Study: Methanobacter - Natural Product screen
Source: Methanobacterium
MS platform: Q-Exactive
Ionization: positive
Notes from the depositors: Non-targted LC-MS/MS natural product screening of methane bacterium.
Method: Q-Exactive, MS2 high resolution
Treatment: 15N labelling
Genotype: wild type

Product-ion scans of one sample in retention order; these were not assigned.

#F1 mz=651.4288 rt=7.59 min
651.429|100, 337.159|13, 177.088|6, 207.099|5, 649.378|4, 449.419|4, 308.887|4, 279.155|4, 548.642|4, 228.266|4

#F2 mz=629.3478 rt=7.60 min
207.099|100, 177.088|85, 163.073|33, 253.141|15, 239.125|12, 283.151|11, 208.102|10, 91.928|6, 237.109|5, 89.060|5

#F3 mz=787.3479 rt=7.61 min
337.159|100, 177.088|41, 207.099|32, 367.170|27, 381.186|18, 351.175|13, 305.132|5, 413.212|5, 369.186|4, 294.117|4

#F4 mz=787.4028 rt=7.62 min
337.159|100, 177.088|49, 207.099|48, 367.170|47, 381.185|20, 351.175|10, 787.403|9, 305.132|9, 413.212|4, 221.115|4

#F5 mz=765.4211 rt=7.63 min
207.099|100, 177.088|83, 283.151|32, 253.140|17, 223.130|8, 329.193|7, 301.161|5, 163.073|2

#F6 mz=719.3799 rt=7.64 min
207.099|100, 177.088|75, 283.151|33, 253.140|19, 237.109|12, 223.130|8, 163.073|7, 301.161|4, 239.125|4, 269.135|3

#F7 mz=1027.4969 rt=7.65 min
169.063|100, 171.128|69, 199.122|69, 103.065|42, 261.112|30, 243.102|28, 303.135|27, 71.062|24, 85.041|22, 243.089|21

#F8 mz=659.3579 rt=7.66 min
207.099|100, 177.088|79, 283.151|22, 163.073|17, 253.141|9, 239.125|6, 237.109|4, 269.135|3

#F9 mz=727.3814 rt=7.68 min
337.159|100, 651.330|80, 207.099|80, 665.346|79, 177.088|64, 261.107|45, 383.201|32, 413.212|28, 427.227|25, 351.175|23

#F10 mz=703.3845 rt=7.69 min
207.099|100, 177.088|86, 283.151|27, 253.140|12, 163.073|8, 329.193|7, 239.125|3, 301.161|3, 267.120|2

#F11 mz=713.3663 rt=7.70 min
337.159|100, 367.170|52, 369.186|22, 305.133|4

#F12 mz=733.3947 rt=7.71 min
207.099|100, 177.088|86, 283.151|23, 253.141|11, 329.193|9, 163.073|8, 267.120|8, 237.109|3, 713.429|3, 263.201|3

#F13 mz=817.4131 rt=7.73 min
337.159|100, 207.099|59, 397.181|50, 177.088|31, 367.170|18, 381.186|15, 221.115|7, 797.718|6, 91.928|6, 305.132|5

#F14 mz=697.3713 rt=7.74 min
337.159|100, 351.175|53, 367.170|10, 383.202|8, 369.185|8, 207.099|4, 177.088|4, 261.107|4, 133.086|3, 313.727|3

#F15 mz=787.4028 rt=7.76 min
337.159|100, 207.099|67, 177.088|57, 443.167|18, 283.151|17, 383.201|14, 381.186|12, 91.928|5, 293.132|4, 249.107|4

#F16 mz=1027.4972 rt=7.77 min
169.062|100, 171.128|88, 199.122|76, 103.065|44, 303.135|37, 243.102|36, 243.089|33, 71.062|28, 261.112|27, 85.041|24

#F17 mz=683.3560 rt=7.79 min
337.159|100, 369.186|12, 163.073|12, 207.099|8, 207.065|4, 177.088|4, 181.122|4, 155.070|3, 261.107|3, 642.396|3

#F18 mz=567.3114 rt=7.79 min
567.311|100, 337.159|61, 207.099|51, 177.088|44, 381.185|42, 253.140|12, 351.175|12, 283.150|6, 209.117|6, 349.159|4

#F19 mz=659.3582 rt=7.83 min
207.099|100, 177.089|82, 283.151|29, 163.073|10, 253.141|10, 239.125|4

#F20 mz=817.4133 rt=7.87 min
207.099|100, 177.088|68, 337.159|47, 283.151|26, 367.170|17, 383.201|12, 381.185|9, 253.141|7, 349.160|3, 413.212|2

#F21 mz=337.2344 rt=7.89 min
337.235|100, 209.134|1, 123.080|1, 127.036|1, 208.131|1, 109.101|1, 151.148|1, 191.106|1, 129.052|1

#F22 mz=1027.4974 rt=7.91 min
169.063|100, 171.128|91, 199.123|85, 103.065|44, 243.102|36, 303.135|30, 261.112|27, 85.042|26, 285.125|25, 141.068|23

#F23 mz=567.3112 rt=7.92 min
177.088|100, 505.217|59, 293.133|57, 207.099|56, 261.107|53, 163.073|47, 132.044|17, 91.927|15, 253.141|14, 223.130|12

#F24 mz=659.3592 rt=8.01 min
207.099|100, 177.088|69, 283.151|23, 163.073|16, 253.141|13, 239.125|8, 269.135|5, 237.110|5

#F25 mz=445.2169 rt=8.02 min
177.088|100, 207.099|42, 445.220|20, 253.141|14, 193.120|12, 223.130|8, 179.104|4, 145.101|4, 163.073|3, 95.085|3

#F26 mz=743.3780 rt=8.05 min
367.170|100, 337.159|24, 399.196|19, 207.099|4, 177.088|4, 397.181|4, 369.186|4, 305.133|4, 307.148|2

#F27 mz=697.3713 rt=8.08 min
337.159|100, 351.175|17, 383.201|14, 369.186|3

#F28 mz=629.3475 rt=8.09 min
177.088|100, 207.099|95, 239.125|25, 283.151|21, 163.073|20, 253.140|19, 91.928|13, 441.198|6, 365.397|6, 415.330|6

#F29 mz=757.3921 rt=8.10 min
337.159|100, 177.088|68, 207.099|63, 310.148|29, 381.186|24, 369.186|18, 413.212|13, 283.151|12, 367.170|11, 399.196|10

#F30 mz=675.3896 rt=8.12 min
177.088|100, 207.099|96, 208.102|27, 178.092|26, 283.151|22, 178.085|13, 209.106|12, 208.096|11, 179.095|6, 163.073|5
